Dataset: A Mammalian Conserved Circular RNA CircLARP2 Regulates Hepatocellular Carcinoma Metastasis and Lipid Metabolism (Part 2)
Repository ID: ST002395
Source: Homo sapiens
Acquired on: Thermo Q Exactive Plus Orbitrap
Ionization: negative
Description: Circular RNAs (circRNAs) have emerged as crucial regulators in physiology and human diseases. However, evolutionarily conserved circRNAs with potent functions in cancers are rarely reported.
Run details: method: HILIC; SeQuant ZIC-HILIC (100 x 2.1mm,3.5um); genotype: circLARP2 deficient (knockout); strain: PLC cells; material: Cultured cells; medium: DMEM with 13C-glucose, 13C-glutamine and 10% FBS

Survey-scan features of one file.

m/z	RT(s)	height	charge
103.920	74	1.3e5	-
262.858	75	2.3e5	-
120.066	75	4.2e5	-
305.861	77	1.5e5	-
298.835	78	2.2e5	-
308.864	78	4.8e5	-
160.893	78	1.5e5	-
408.788	78	1.7e5	-
336.859	80	7.4e5	-
352.854	80	1.5e5	-
244.975	82	2.4e5	-
453.786	83	2.4e5	-
349.013	86	3.3e5	1
203.083	86	1.6e5	-
122.025	87	3.8e5	-
181.051	87	3.3e5	1
224.084	88	1.9e5	1
256.955	88	1.8e5	-
202.108	88	1.8e5	-
263.866	90	1.8e5	-
340.836	92	2.3e5	-
375.843	96	1.5e5	-
206.973	98	3.9e5	-
170.941	99	2.4e5	-
239.903	101	3.9e5	-
198.936	103	7.9e5	-
150.983	104	1.4e5	-
114.951	107	1.6e5	-
272.023	122	2.6e5	-
240.085	122	3.8e5	1
111.081	122	1.7e5	-
216.124	123	1.5e5	-
202.108	127	1.5e5	-
159.066	130	6.9e5	1
216.124	132	6.7e5	1
228.124	132	2.3e5	-
165.019	132	1.5e5	-
121.029	133	7.9e5	1
129.056	134	1.7e5	-
230.140	136	4.1e5	1
